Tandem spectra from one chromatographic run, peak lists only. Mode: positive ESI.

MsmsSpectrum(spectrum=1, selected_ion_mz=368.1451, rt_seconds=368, data={71.052: 10, 85.074: 11, 91.022: 13, 95.054: 25, 102.064: 13, 105.042: 26, 107.057: 18, 109.074: 31, 119.058: 15, 121.075: 12, 133.076: 22, 147.092: 42, 161.107: 24, 163.125: 24, 165.956: 352, 166.963: 301, 167.966: 48, 168.960: 22, 199.947: 999, 200.950: 92, 201.942: 151, 203.162: 18, 283.272: 11, 284.021: 29, 284.282: 111, 284.992: 15, 285.020: 11, 285.285: 32, 365.275: 18, 366.276: 12, 366.364: 42})

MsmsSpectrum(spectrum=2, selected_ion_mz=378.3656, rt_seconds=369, data={83.054: 64, 97.034: 71, 97.069: 51, 107.058: 73, 111.091: 57, 114.064: 52, 121.074: 63, 125.068: 67, 135.091: 76, 149.108: 98, 184.112: 87, 254.126: 49, 279.253: 52, 296.282: 79, 298.299: 74, 358.245: 47, 378.365: 999})

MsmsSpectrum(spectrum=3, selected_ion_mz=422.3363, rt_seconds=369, data={109.073: 55, 114.100: 341, 121.074: 59, 123.091: 63, 149.000: 92, 151.051: 76, 161.111: 52, 166.076: 106, 170.075: 65, 198.071: 373, 199.077: 111, 251.159: 54, 310.206: 999, 311.207: 134, 312.206: 71, 390.346: 62, 419.329: 68, 420.327: 91, 422.335: 198})

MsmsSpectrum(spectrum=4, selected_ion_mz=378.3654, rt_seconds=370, data={69.035: 33, 83.054: 101, 93.042: 47, 95.055: 86, 97.032: 48, 97.071: 83, 109.071: 52, 111.053: 58, 111.089: 76, 121.076: 37, 135.092: 59, 149.106: 113, 153.104: 41, 166.099: 70, 170.130: 36, 171.097: 37, 181.137: 33, 183.098: 32, 184.113: 45, 196.150: 34, 210.170: 37, 224.186: 56, 239.201: 32, 261.245: 39, 266.233: 32, 296.285: 107, 298.295: 78, 378.366: 999})

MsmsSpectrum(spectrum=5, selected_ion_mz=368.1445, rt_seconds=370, data={95.057: 13, 102.065: 12, 107.055: 14, 119.059: 10, 121.074: 16, 147.096: 13, 165.956: 297, 166.964: 265, 167.952: 35, 167.968: 35, 168.962: 17, 199.947: 999, 200.950: 96, 201.943: 103, 203.160: 13, 284.020: 13, 284.281: 245, 285.285: 89, 365.350: 11, 366.364: 93})

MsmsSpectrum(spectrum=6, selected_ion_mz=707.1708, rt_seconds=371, data={73.014: 30, 117.042: 138, 149.021: 26, 223.045: 57, 224.051: 25, 225.024: 39, 225.047: 43, 226.026: 26, 227.021: 27, 231.101: 34, 245.079: 54, 284.996: 64, 285.996: 26, 286.993: 40, 299.051: 73, 300.053: 57, 301.046: 27, 324.137: 63, 341.009: 29, 355.060: 133, 356.060: 116, 357.059: 158, 358.063: 74, 359.021: 55, 360.019: 42, 361.015: 96, 371.096: 41, 373.092: 53, 429.080: 24, 430.083: 30, 431.082: 63, 704.471: 26, 705.392: 28, 705.465: 91, 705.526: 43, 707.169: 999})

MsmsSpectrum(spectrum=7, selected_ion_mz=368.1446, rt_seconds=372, data={88.044: 14, 109.072: 23, 116.079: 15, 121.073: 14, 147.093: 35, 163.126: 15, 165.957: 410, 166.964: 306, 167.958: 26, 167.969: 35, 168.964: 27, 195.092: 11, 199.947: 999, 200.948: 71, 201.943: 155, 203.160: 15, 284.020: 22, 284.282: 768, 285.285: 196, 286.287: 29, 365.351: 13, 366.364: 174})

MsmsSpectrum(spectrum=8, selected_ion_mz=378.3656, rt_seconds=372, data={71.052: 56, 83.054: 81, 93.039: 70, 95.055: 111, 97.034: 53, 107.058: 114, 114.062: 127, 121.073: 88, 128.082: 76, 135.091: 98, 166.099: 131, 167.121: 52, 170.135: 59, 184.112: 105, 231.096: 67, 237.149: 56, 245.082: 65, 254.266: 61, 261.242: 59, 296.285: 86, 298.297: 228, 378.366: 999})

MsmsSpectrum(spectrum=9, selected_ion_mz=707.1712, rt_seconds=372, data={73.013: 27, 117.042: 75, 119.058: 21, 149.022: 22, 223.047: 70, 224.045: 24, 225.040: 51, 226.025: 19, 231.104: 19, 245.080: 24, 281.038: 26, 284.997: 41, 285.998: 25, 286.997: 36, 299.052: 92, 300.051: 61, 301.049: 74, 302.047: 19, 343.011: 27, 355.062: 102, 356.063: 96, 357.059: 157, 358.056: 35, 359.020: 38, 359.065: 17, 360.021: 34, 361.018: 75, 371.091: 29, 372.095: 25, 373.091: 53, 431.081: 47, 432.081: 19, 447.107: 19, 704.460: 19, 705.457: 53, 707.170: 999})

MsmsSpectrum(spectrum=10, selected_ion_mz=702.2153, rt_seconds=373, data={73.014: 52, 117.043: 70, 149.020: 85, 167.033: 100, 207.014: 52, 223.047: 395, 224.047: 92, 225.029: 210, 226.024: 36, 266.983: 63, 281.037: 143, 284.998: 278, 285.998: 69, 286.996: 64, 297.071: 112, 299.049: 523, 300.050: 86, 301.046: 56, 341.008: 151, 342.005: 34, 343.004: 37, 355.061: 999, 356.062: 348, 357.059: 200, 359.020: 457, 360.020: 151, 361.016: 90, 371.094: 218, 372.094: 105, 373.082: 60, 374.070: 33, 429.084: 222, 430.083: 101, 431.080: 41, 445.112: 74, 699.465: 36})

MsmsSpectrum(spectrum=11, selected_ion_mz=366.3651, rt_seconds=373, data={88.044: 21, 102.062: 25, 165.957: 89, 166.965: 70, 199.947: 273, 200.949: 13, 201.944: 11, 284.282: 999, 285.285: 170, 286.287: 17, 366.365: 268})

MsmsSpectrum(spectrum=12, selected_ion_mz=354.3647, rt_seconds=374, data={71.049: 7, 81.038: 11, 83.054: 6, 85.071: 7, 88.045: 15, 102.063: 25, 109.073: 7, 144.114: 12, 172.147: 11, 186.115: 7, 186.167: 8, 243.159: 7, 270.265: 35, 284.282: 397, 285.284: 71, 286.288: 13, 312.315: 9, 352.204: 9, 352.351: 14, 354.365: 999})

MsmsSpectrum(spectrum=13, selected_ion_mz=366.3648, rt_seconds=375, data={88.045: 25, 102.062: 24, 116.079: 11, 199.947: 25, 284.282: 999, 285.286: 181, 286.289: 20, 366.365: 253})

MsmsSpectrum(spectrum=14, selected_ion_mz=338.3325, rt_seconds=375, data={72.048: 71, 83.018: 67, 83.054: 107, 95.054: 55, 97.035: 71, 97.070: 90, 100.047: 62, 105.041: 59, 111.050: 52, 111.089: 56, 121.073: 70, 125.071: 93, 128.084: 75, 135.091: 125, 139.090: 73, 149.113: 60, 163.127: 74, 167.973: 80, 197.111: 51, 240.216: 66, 256.250: 999, 257.252: 154, 284.283: 125, 296.315: 90, 321.311: 56, 338.332: 454})

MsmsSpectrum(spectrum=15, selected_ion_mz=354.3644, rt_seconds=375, data={88.043: 16, 102.062: 17, 116.079: 11, 123.090: 12, 171.096: 11, 197.112: 12, 215.125: 14, 231.102: 12, 270.265: 53, 271.187: 11, 284.282: 375, 285.286: 45, 354.364: 999})

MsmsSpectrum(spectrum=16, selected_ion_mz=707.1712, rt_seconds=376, data={105.040: 34, 117.042: 117, 133.076: 25, 167.034: 39, 223.045: 69, 224.046: 52, 225.028: 69, 231.103: 26, 266.986: 32, 283.033: 22, 284.283: 27, 285.994: 41, 299.050: 75, 300.050: 49, 301.048: 90, 302.048: 24, 324.138: 46, 340.342: 23, 343.005: 39, 355.061: 154, 356.063: 118, 357.061: 226, 358.064: 38, 359.020: 58, 361.019: 61, 362.014: 31, 366.365: 148, 367.370: 51, 371.094: 30, 372.097: 25, 373.087: 43, 429.084: 26, 431.079: 30, 703.494: 22, 705.465: 49, 707.170: 999})

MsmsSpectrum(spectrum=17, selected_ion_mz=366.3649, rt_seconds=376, data={88.045: 28, 102.062: 28, 116.080: 12, 284.282: 999, 285.286: 186, 286.289: 17, 366.365: 211})

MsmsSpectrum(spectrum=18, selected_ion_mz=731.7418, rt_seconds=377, data={284.282: 114, 285.286: 21, 366.365: 999, 367.368: 271, 368.371: 35})

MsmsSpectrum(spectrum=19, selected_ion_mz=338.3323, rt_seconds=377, data={74.026: 47, 83.055: 59, 95.057: 74, 97.072: 137, 107.057: 113, 109.072: 98, 111.089: 64, 114.064: 85, 121.073: 133, 122.076: 57, 125.072: 85, 128.084: 65, 135.090: 111, 139.088: 98, 149.107: 69, 163.126: 60, 167.972: 55, 256.249: 999, 257.251: 134, 338.331: 372})

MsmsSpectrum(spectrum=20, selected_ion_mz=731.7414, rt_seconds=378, data={284.282: 117, 285.286: 21, 366.365: 999, 367.368: 279, 368.370: 35})

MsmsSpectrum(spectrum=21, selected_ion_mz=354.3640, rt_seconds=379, data={88.043: 42, 143.059: 41, 144.113: 37, 155.064: 41, 169.078: 40, 183.097: 39, 189.105: 40, 211.132: 47, 270.266: 155, 271.270: 51, 281.215: 55, 284.281: 431, 285.288: 121, 312.312: 35, 352.347: 53, 354.365: 999})

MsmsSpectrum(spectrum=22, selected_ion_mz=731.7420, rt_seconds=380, data={284.282: 126, 285.286: 22, 366.365: 999, 367.368: 276, 368.371: 34})

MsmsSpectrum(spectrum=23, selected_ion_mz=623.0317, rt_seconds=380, data={269.923: 37, 289.931: 52, 331.944: 104, 351.951: 73, 353.947: 40, 393.964: 182, 395.960: 41, 413.970: 115, 415.967: 129, 455.982: 170, 457.978: 49, 475.989: 181, 477.986: 335, 540.004: 864, 541.007: 88, 558.015: 274, 623.031: 999})

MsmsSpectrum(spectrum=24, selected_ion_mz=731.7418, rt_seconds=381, data={284.282: 134, 285.286: 23, 366.365: 999, 367.368: 272, 368.372: 35})

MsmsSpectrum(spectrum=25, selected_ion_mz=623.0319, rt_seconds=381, data={269.923: 46, 289.931: 52, 331.943: 92, 351.951: 73, 353.946: 40, 393.964: 174, 413.971: 117, 415.965: 110, 455.982: 161, 457.979: 57, 475.990: 181, 477.985: 318, 540.003: 884, 541.006: 84, 558.015: 263, 623.032: 999})

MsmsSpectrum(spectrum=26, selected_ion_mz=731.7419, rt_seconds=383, data={284.282: 131, 285.286: 26, 366.365: 999, 367.368: 270, 368.371: 34})

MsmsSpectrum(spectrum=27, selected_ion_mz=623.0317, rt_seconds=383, data={289.930: 52, 331.945: 75, 351.950: 71, 373.955: 43, 393.964: 172, 413.970: 114, 415.967: 95, 455.983: 161, 457.980: 47, 475.989: 167, 477.985: 312, 540.004: 824, 541.007: 85, 558.015: 257, 623.032: 999})

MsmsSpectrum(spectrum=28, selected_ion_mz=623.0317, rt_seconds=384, data={269.923: 39, 287.935: 39, 289.931: 66, 290.916: 42, 291.925: 41, 329.949: 38, 331.944: 124, 333.939: 36, 351.951: 81, 353.947: 42, 373.955: 37, 393.964: 220, 395.960: 45, 413.971: 144, 415.967: 119, 455.983: 186, 457.979: 62, 475.989: 228, 477.985: 370, 540.004: 936, 541.006: 91, 558.015: 297, 623.032: 999})

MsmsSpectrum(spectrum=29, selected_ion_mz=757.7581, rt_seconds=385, data={117.044: 277, 119.060: 80, 131.026: 69, 131.056: 59, 133.075: 84, 143.062: 71, 147.092: 45, 169.081: 52, 171.095: 48, 175.135: 45, 245.083: 134, 247.096: 69, 249.118: 53, 283.214: 89, 284.281: 106, 311.241: 51, 343.135: 46, 366.364: 999, 367.370: 260, 392.382: 773, 393.385: 303, 397.092: 51, 755.358: 122, 755.476: 135})

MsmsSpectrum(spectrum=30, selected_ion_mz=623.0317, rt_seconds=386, data={269.924: 45, 289.931: 58, 290.915: 38, 291.927: 38, 331.944: 112, 351.950: 77, 352.936: 40, 353.946: 38, 373.957: 36, 393.964: 191, 395.959: 36, 413.970: 111, 415.966: 119, 455.982: 178, 457.979: 60, 475.990: 229, 477.985: 344, 478.985: 38, 540.004: 894, 541.006: 106, 558.015: 289, 623.032: 999})

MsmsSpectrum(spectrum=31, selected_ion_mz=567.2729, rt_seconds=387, data={72.011: 237, 83.053: 47, 91.023: 32, 95.054: 32, 97.033: 34, 97.070: 56, 106.004: 405, 109.072: 89, 117.044: 96, 119.061: 46, 121.075: 39, 123.089: 46, 137.108: 31, 147.093: 35, 149.108: 75, 161.110: 40, 165.103: 33, 165.141: 59, 173.111: 47, 175.127: 54, 203.160: 36, 245.212: 183, 246.216: 56, 263.222: 170, 264.227: 53, 295.248: 40, 308.283: 61, 309.282: 39, 359.211: 54, 368.251: 62, 400.281: 999, 401.284: 268, 402.280: 56, 564.410: 42, 564.616: 43, 565.358: 51})

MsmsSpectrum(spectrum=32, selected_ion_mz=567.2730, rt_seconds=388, data={72.011: 262, 83.053: 46, 84.058: 33, 87.989: 34, 95.056: 105, 97.036: 39, 97.071: 66, 105.043: 35, 106.003: 500, 107.057: 40, 109.072: 47, 119.058: 38, 121.073: 40, 123.092: 40, 133.075: 60, 137.109: 47, 147.093: 84, 151.089: 53, 151.127: 32, 161.110: 100, 165.142: 34, 173.112: 71, 175.126: 40, 189.146: 37, 245.211: 162, 246.212: 36, 263.223: 268, 264.226: 81, 308.284: 102, 309.293: 33, 368.252: 35, 400.281: 999, 401.284: 168, 402.277: 40, 564.409: 43, 565.435: 38})

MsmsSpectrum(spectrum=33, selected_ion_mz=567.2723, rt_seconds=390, data={72.012: 276, 95.055: 51, 105.040: 70, 106.004: 459, 109.071: 48, 117.044: 98, 119.060: 79, 123.090: 91, 133.078: 112, 141.041: 57, 147.093: 94, 149.109: 85, 151.086: 71, 151.126: 74, 161.111: 57, 162.112: 46, 163.126: 45, 165.107: 58, 167.972: 51, 173.111: 69, 174.116: 51, 175.133: 51, 231.099: 49, 245.211: 214, 263.223: 237, 264.220: 95, 279.207: 49, 308.282: 109, 400.283: 999, 401.284: 232, 402.279: 52, 564.397: 62, 564.439: 60, 564.607: 46, 565.353: 57, 565.409: 82})

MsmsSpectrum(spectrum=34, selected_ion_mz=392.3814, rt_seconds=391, data={81.040: 20, 83.053: 56, 93.039: 41, 95.057: 38, 97.035: 40, 97.071: 49, 100.047: 29, 102.061: 27, 107.057: 31, 109.073: 55, 111.053: 29, 114.063: 32, 121.074: 25, 125.105: 28, 128.081: 45, 134.072: 34, 135.093: 42, 137.108: 30, 139.124: 24, 149.000: 38, 149.110: 37, 153.104: 19, 163.124: 38, 170.132: 31, 173.008: 26, 177.143: 16, 205.992: 52, 226.201: 27, 226.233: 19, 275.261: 47, 310.303: 91, 311.304: 22, 312.316: 999, 313.318: 171, 390.366: 17, 392.381: 624})

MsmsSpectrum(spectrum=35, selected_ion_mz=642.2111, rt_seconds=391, data={73.014: 95, 117.042: 51, 149.020: 55, 223.048: 235, 224.049: 54, 225.026: 148, 237.065: 719, 238.063: 161, 239.064: 79, 266.985: 78, 281.041: 173, 284.997: 319, 285.997: 82, 286.995: 42, 299.049: 419, 300.050: 141, 301.047: 45, 303.010: 45, 311.087: 44, 341.010: 77, 342.010: 48, 343.008: 41, 355.060: 999, 356.063: 371, 357.058: 179, 359.020: 243, 360.022: 70, 361.013: 49, 371.092: 105, 372.092: 57, 373.080: 72, 374.070: 43, 429.083: 86, 430.079: 44, 639.440: 243, 640.445: 342})

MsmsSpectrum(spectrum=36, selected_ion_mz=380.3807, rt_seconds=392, data={83.054: 31, 88.045: 21, 102.063: 24, 109.074: 13, 111.088: 14, 116.078: 11, 130.100: 15, 165.958: 24, 166.099: 24, 166.963: 10, 173.112: 11, 184.112: 34, 193.994: 12, 199.948: 25, 280.285: 11, 284.282: 29, 285.285: 10, 296.284: 33, 298.298: 999, 299.302: 144, 300.304: 37, 378.363: 36, 380.382: 286})

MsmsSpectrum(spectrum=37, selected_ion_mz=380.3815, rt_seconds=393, data={88.045: 17, 102.062: 30, 107.056: 15, 109.070: 13, 111.090: 12, 123.090: 18, 135.058: 12, 159.097: 10, 166.102: 12, 184.111: 23, 199.947: 16, 213.107: 12, 284.282: 38, 296.283: 13, 298.299: 999, 299.302: 197, 300.307: 14, 378.366: 64, 380.380: 308})

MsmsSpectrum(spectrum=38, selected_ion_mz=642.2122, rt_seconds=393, data={73.014: 64, 117.041: 44, 133.073: 38, 149.022: 74, 221.068: 34, 223.047: 242, 224.046: 50, 225.027: 95, 237.064: 601, 238.063: 135, 239.063: 79, 266.986: 78, 281.040: 120, 282.037: 42, 284.998: 396, 285.997: 125, 287.000: 41, 299.049: 347, 300.051: 177, 301.051: 72, 311.086: 62, 341.006: 53, 355.061: 999, 356.060: 282, 357.061: 141, 358.061: 57, 359.022: 262, 360.018: 71, 361.016: 50, 371.094: 199, 372.092: 71, 373.076: 44, 429.084: 63, 430.080: 35, 639.436: 273, 640.441: 349})

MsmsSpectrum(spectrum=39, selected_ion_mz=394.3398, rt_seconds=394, data={83.054: 10, 97.071: 10, 102.061: 7, 121.073: 6, 125.069: 10, 133.062: 5, 134.072: 145, 135.075: 13, 310.303: 10, 312.314: 122, 313.317: 26, 314.321: 7, 322.242: 26, 323.247: 33, 324.251: 10, 392.382: 47, 394.340: 999})

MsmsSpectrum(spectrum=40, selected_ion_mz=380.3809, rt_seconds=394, data={74.027: 13, 83.054: 19, 88.046: 30, 102.062: 22, 166.101: 25, 184.116: 29, 199.947: 12, 228.219: 11, 284.281: 19, 296.283: 19, 298.299: 999, 299.303: 203, 300.306: 22, 378.367: 38, 380.382: 279})

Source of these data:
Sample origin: Moorena bouillonii
MS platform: impact HD
Material: cyanobacterial biomass
Latitude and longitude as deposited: 13.44 N, 144.64 E
Setting: Guam
Shrimp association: nonshrimp
Extract: dichloromethane-methanol (2:1)
Dataset: Moorena bouillonii extracts
Tags: Cyanobacterium, Moorena bouillonii
